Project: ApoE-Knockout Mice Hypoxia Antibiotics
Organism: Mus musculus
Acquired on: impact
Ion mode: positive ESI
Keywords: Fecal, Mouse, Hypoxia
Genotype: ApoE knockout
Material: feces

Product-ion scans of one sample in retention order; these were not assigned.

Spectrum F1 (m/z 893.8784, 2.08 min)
strong (>30%): 462.2656 463.2682 480.2761
medium (5-30%): 337.2519 338.2556 464.2672 481.2807 498.2861 499.2901 516.2988
weak (<5%): 126.0216 319.2409 482.2758

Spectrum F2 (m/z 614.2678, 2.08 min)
strong (>30%): 337.2526 462.2659
medium (5-30%): 126.0219 208.0633 209.1323 227.1431 319.2415 338.2552 463.2684 464.2678 480.2762 481.2773
weak (<5%): 199.1485 213.1638 227.1803 241.1956 498.2859

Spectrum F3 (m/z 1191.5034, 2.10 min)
strong (>30%): 462.2667 463.2694 480.2769 498.2868
medium (5-30%): 337.2511 464.2663 481.2794 482.2765 499.2895 500.2879 516.2961 1013.5763 1014.5807 1031.5864 1032.5923 1111.5432
weak (<5%): 338.2539 517.3030 1015.5878 1033.5898 1112.5464 1113.5483

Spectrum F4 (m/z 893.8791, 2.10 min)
strong (>30%): 462.2649 463.2711 480.2761
medium (5-30%): 126.0205 159.1130 199.1457 208.0643 209.1347 229.1605 316.1389 319.2427 333.2299 337.2530 338.2521 354.1684 462.1299 464.2689 476.2471 481.2810 482.2739 494.2507 496.2620 498.2869 499.2896 500.2960 520.2714
weak (<5%): 227.1411 234.1476 307.1175 315.2366 320.2485 335.1431 342.1703 478.2573 495.2677 524.1917

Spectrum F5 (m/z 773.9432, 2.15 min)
strong (>30%): 126.0219 462.2666 480.2766 481.2801
medium (5-30%): 161.1326 208.0640 319.2420 337.2520 338.2545 355.2623 356.2655 463.2693 482.2763 498.2865
weak (<5%): 147.1168 159.1169 175.1469 450.2659 464.2669 499.2874

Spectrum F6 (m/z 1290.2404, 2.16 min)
strong (>30%): 480.2766 481.2798
medium (5-30%): 126.0207 337.2499 462.2668 463.2683 482.2802 498.2863 499.2887 516.2961 1031.5889 1032.5920 1033.5913
weak (<5%): 355.2626 517.3047 1034.5920

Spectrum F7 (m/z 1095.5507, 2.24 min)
strong (>30%): 462.2670 480.2761 498.2875
medium (5-30%): 337.2513 338.2576 463.2695 464.2734 481.2800 482.2829 499.2897 516.2946 517.2988 997.5847
weak (<5%): 319.2449 500.2839 538.3177 1015.5839

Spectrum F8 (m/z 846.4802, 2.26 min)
strong (>30%): 337.2523 462.2658
medium (5-30%): 126.0226 267.1761 319.2447 331.1884 338.2550 463.2694 464.2674 480.2767 481.2792 498.2875
weak (<5%): 208.0661 211.1130 268.1663 313.1825 332.1947 462.1475 499.2935

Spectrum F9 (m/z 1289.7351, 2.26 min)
strong (>30%): 462.2663 463.2690 480.2769 498.2877 516.2983 1031.5895
medium (5-30%): 337.2511 338.2544 464.2653 481.2781 482.2773 499.2878 500.2900 517.3031 518.2991 538.2794 1032.5952 1033.5878
weak (<5%): 319.2421 483.2813 516.2296 520.2749 539.2778 1013.5673 1014.5798 1031.4554 1032.4979 1034.5999 1054.5674

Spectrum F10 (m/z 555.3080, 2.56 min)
strong (>30%): 85.0279 105.0688 130.0502 274.1091 333.2066 555.3059
medium (5-30%): 93.0693 117.0731 118.0310 119.0840 126.0224 133.1006 135.1126 144.1022 157.1021 164.0343 173.0959 175.1499 183.0673 187.1479 199.1441 201.1628 221.1366 251.1848 267.1707 269.1857 291.1670 365.2827 375.2644 393.2806 394.2880 518.2907 520.3018 537.2195 540.2786 553.2962

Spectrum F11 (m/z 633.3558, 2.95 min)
strong (>30%): 633.3555
medium (5-30%): 81.0686 95.0853 99.0827 105.0697 106.0757 107.0863 109.1046 117.0699 119.0872 121.1014 124.0180 129.0716 130.0506 131.0887 144.0988 146.1084 155.0844 157.0496 159.1156 160.0384 160.1228 161.1228 165.0723 165.0935 171.1199 189.1663 201.1648 203.1826 213.1258 215.1495 277.1461 291.2074 311.2586 315.1906 456.2982

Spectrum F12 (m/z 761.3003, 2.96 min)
strong (>30%): 184.0739 475.1696
medium (5-30%): 241.1340 299.1399 457.1607 476.1701
weak (<5%): 184.0294 185.0757 253.1983 281.1304 458.1668 475.1159

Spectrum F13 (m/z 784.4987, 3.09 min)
strong (>30%): 184.0736 370.2944 371.2965
medium (5-30%): 85.0277 311.2203 437.1940
weak (<5%): 144.1054 312.2284 368.2781 372.3022 487.3052

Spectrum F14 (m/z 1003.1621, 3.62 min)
strong (>30%): 104.1068 184.0739 496.3384 518.3204
medium (5-30%): 459.2487 460.2502 478.3269 497.3407 498.3421 519.3234 991.6695 992.6774
weak (<5%): 508.3387 510.3571 520.3274

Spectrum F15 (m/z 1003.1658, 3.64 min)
strong (>30%): 104.1066 184.0731 496.3392 497.3415 518.3209
medium (5-30%): 459.2479 460.2519 478.3287 498.3484 519.3242 520.3280 991.6678 992.6800
weak (<5%): 105.1103 508.3358 510.3529 993.6826

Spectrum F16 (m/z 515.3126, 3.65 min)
strong (>30%): 104.1066 146.9820 459.2473
medium (5-30%): 184.0742 313.2739 460.2519 478.3269
weak (<5%): 86.0957 164.9925 240.1011 314.2756 415.2204

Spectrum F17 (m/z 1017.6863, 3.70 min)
strong (>30%): 184.0740 496.3384
medium (5-30%): 104.1065 185.0765 497.3403 518.3242 522.3552 523.3575 544.3372 1017.6885
weak (<5%): 459.2492 504.3406 519.3280 524.3597

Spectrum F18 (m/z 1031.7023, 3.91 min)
strong (>30%): 104.1058 184.0742 510.3561 511.3611 522.3547 523.3597 544.3383 1031.6976
medium (5-30%): 105.1126 183.9835 184.0024 185.0782 198.0760 327.3151 417.3044 485.2178 485.2625 487.2921 492.3448 504.3513 505.3498 510.2051 512.3729 513.3800 518.3172 519.3138 519.3567 524.3688 534.3349 544.2388 545.3406 564.2847 570.3539 743.9131 797.4859 967.5826

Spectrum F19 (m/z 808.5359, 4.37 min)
strong (>30%): 104.1064 487.2787 488.2819 546.3519 547.3541
medium (5-30%): 86.0998 146.9843 164.9942 184.0728 341.3030 489.2863 524.3689 548.3625
weak (<5%): 81.0705 97.0986 105.1071 123.1149 184.0296 292.1634 487.1242 488.1716 514.3127 543.3469 549.3336 574.4940 578.7737 625.5257 750.5026 805.0193

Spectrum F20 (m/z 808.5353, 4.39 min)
strong (>30%): 104.1068 146.9834 184.0738 487.2803 546.3511
medium (5-30%): 86.0801 86.0943 95.0899 104.0560 105.1066 150.1439 164.9904 186.0803 243.1379 283.0118 283.8063 301.2012 341.3060 342.3100 387.8622 395.2545 448.1783 487.1838 488.2813 489.2959 544.3617 547.3577 548.3499 596.1490 601.5240 603.5338 625.5186 627.5261 749.5079 750.5220 806.0375

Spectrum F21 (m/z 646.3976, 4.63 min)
strong (>30%): 469.3651 470.3669
medium (5-30%): 199.0213 471.3724 646.3986
weak (<5%): 468.3546

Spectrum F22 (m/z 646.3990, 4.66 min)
strong (>30%): 469.3637
medium (5-30%): 199.0222 470.3672 471.3652 644.0158
weak (<5%): 165.0903 187.0785 627.0693 646.3979

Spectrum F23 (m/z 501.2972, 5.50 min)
strong (>30%): 501.2967
weak (<5%): 133.1051 157.0142 184.0730 184.8926 194.1292 208.0448 214.1259

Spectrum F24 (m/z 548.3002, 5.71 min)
strong (>30%): 119.0854
medium (5-30%): 91.0518 99.0472 105.0679 111.0450 113.0631 117.0739 120.0891 129.0616 133.0621 135.0787 136.0852 140.0515 159.1072 178.0920 184.8871 192.1958 193.0913 213.0956 241.0807 246.9005 255.0713 263.0811 263.1287 276.0338 397.1932 398.1979 412.2033 531.2678
weak (<5%): 107.0854 145.1053 264.1259 419.2591 487.2660

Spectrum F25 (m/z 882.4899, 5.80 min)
strong (>30%): 305.9815
medium (5-30%): 102.0909 104.1039 158.0365 182.0845 227.1755 246.9133 268.0051 279.0928 283.0202 285.0159 285.9901 303.9850 305.9161 306.9849 307.9832 314.2766 338.0046 393.0134 411.2296 429.3055 446.7172 479.3393 497.0166 508.2089 577.5118 579.4728 579.5349 600.2556 603.5494 605.5451 613.4713 622.6031 782.5711 783.5756 882.5016

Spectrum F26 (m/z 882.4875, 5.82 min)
strong (>30%): 305.9813
medium (5-30%): 86.0562 93.0638 102.0926 104.1054 151.1497 165.1263 186.0750 241.0961 246.9349 268.0140 283.0227 284.8206 285.0027 285.1534 289.9947 293.0186 306.9719 307.9735 391.2032 441.2496 445.1661 572.2388 577.5135 602.2476 604.5518 605.5508 672.6498 738.5091 810.6001 865.5779 882.4974
weak (<5%): 286.9769 504.3393 606.5634 751.5665

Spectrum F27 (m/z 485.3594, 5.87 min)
strong (>30%): 485.3549
medium (5-30%): 313.2745 351.2104 421.3911

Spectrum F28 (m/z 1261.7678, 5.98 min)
strong (>30%): 186.0776 204.0874 366.1398
medium (5-30%): 126.0509 138.0543 144.0690 367.1414 572.5212
weak (<5%): 112.0681 146.0703 146.9872 168.0659 204.0310 204.1225 205.0539 205.0872 206.0919 222.0957 244.0179 348.1404 366.0676 368.1462 529.1968 572.4531 573.5263 605.5367 752.5270 782.5699 784.5752 958.3652

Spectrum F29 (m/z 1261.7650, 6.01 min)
strong (>30%): 186.0759 204.0874 366.1394
medium (5-30%): 126.0535 144.0643 168.0697 367.1432 368.1402 554.5011 572.5227 783.5612
weak (<5%): 127.0549 138.0204 138.0559 169.0415 187.0816 205.0891 573.5232 782.5555

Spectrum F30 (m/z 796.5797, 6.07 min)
strong (>30%): 146.9842 184.0732
medium (5-30%): 141.1543 183.9920 184.0379 265.2529 524.3116 578.5060 590.5125 591.5411 611.4974 612.4636 612.5673 613.5147 731.4963 735.4770 736.3475 737.5025 738.5168 782.5555 794.4910 794.5652
weak (<5%): 95.0822 98.9838 108.0134 124.9982 149.1307 164.9731 185.0769 325.0212 453.1885 589.5209 593.4874 599.7921 604.3216 614.5170

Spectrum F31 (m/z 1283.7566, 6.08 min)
strong (>30%): 1283.7483
medium (5-30%): 104.1066 126.0557 146.9862 184.0719 186.0705 187.0826 188.0766 205.0937 366.1392 367.1437 545.2966 668.6533 782.5508 785.5969 787.8163 808.5647 810.5991 895.5729

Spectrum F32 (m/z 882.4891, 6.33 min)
strong (>30%): 305.9805
medium (5-30%): 104.1044 184.0773 283.9966 284.9994 286.0004 306.9831 307.9785 606.5589 882.4918
weak (<5%): 86.0973 95.0821 102.0885 107.0839 123.1180 146.9801 192.9915 197.0797 224.0461 283.0230 303.9861 305.9156 316.9254 324.9957 341.3163 579.5020 603.5093 605.5375 724.5427 824.9257

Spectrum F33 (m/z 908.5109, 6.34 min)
strong (>30%): 305.9802
medium (5-30%): 102.0906 133.0590 146.9823 165.9978 175.1331 184.0662 184.8897 244.9204 268.0075 283.0196 285.9642 289.9816 302.0382 303.9901 305.9348 306.9801 307.9744 328.0110 337.2700 341.3029 429.3875 492.1798 517.1086 577.4186 591.2896 603.5438 627.5464 629.5555 770.5800 782.5515 783.5641 906.5049 908.4988

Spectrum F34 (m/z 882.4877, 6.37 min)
strong (>30%): 305.9796
medium (5-30%): 104.1086 146.9832 283.9979 306.9783 882.4920
weak (<5%): 86.0931 95.0880 151.1828 153.1283 184.0745 207.9985 218.8991 240.9044 253.1190 268.0018 279.2357 284.9113 303.9874 307.9702 307.9994 321.9618 469.1560 484.1214 529.3529 577.3951 578.4894 578.5303 587.2462 597.4629 603.6263 605.5511 628.5218 746.5890 821.6637 880.7123

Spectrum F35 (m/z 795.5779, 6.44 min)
strong (>30%): 146.9832 184.0732
medium (5-30%): 68.9930 86.0978 87.0975 96.0790 104.1104 112.0068 164.9881 170.1124 184.0315 185.0752 366.1424 599.5000 603.5534 605.5555 611.4927 613.5034 614.5346 625.5214 749.5027 782.5662
weak (<5%): 95.0880 126.0151 148.9920 250.2536 385.3643 443.3058 467.2571 590.5177 592.5493 593.4247 626.5229 737.4850 751.5596 783.5692

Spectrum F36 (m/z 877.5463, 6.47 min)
strong (>30%): 268.0016 283.9992
medium (5-30%): 93.0715 104.1099 123.1150 147.9850 168.0720 184.0739 222.0868 226.9539 240.2312 265.9817 266.2657 269.0108 284.9982 285.9979 303.9851 304.9865 305.9817 322.0122 478.3314 479.3297 510.8789 518.2238 562.2477 563.2482 577.5231 578.5227 585.1780 601.2275 626.5210 808.5668 809.5896 810.6141 844.4819 875.5460

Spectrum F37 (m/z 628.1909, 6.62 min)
strong (>30%): 223.0643 225.0461 285.0103 299.0628 355.0713 359.0281
medium (5-30%): 167.0570 207.0301 208.0195 224.0651 226.0440 227.0464 266.2828 267.0033 268.9832 281.0528 286.0134 297.0794 298.9972 300.0634 301.0618 303.0194 304.0207 341.0170 356.0714 357.0681 358.0669 358.9731 360.0295 361.0251 371.0996 372.1017 373.0781 375.0769 429.0825 445.1211

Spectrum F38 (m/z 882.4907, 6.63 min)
strong (>30%): 305.9812
medium (5-30%): 177.0862 266.9876 283.9996 303.9948 306.9813 579.5004 882.4893
weak (<5%): 87.1031 102.0898 103.0952 132.0870 162.0952 166.0951 186.8851 204.8941 206.0470 209.1086 226.0184 263.9507 265.9092 269.0038 281.9904 305.9278 308.9838 378.2865 498.1270 500.3201 573.4067 577.3281 577.5184 603.5258 625.4904 780.5278 782.5513 880.3936

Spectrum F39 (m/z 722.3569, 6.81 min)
strong (>30%): 722.3586
medium (5-30%): 97.0595 119.0908 120.0877 184.0743 587.2689
weak (<5%): 77.0373 121.0994 130.0579 171.1140 174.9147 175.1314 181.0354 186.1186 233.1695 243.1817 261.1211 271.0476 305.1877 308.1884 437.2558 447.2773 453.1894 505.3264 658.4149 662.5807 663.4537 685.4370 702.3965 718.5182 719.5903

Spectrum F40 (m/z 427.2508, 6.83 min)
strong (>30%): 179.0010 194.9960 197.0082 213.0085 228.9995 232.9971 234.9954 247.0116
medium (5-30%): 79.0588 164.9854 180.9801 182.9963 195.9939 198.9907 210.9897 214.0085 214.9868 215.0164 216.0210 216.9974 219.0032 219.0418 231.0178 232.0146 233.9975 247.0630 248.0117 248.9930 263.0640 265.0717 279.0953 281.0675 282.0667 283.0752 348.1550 427.2489
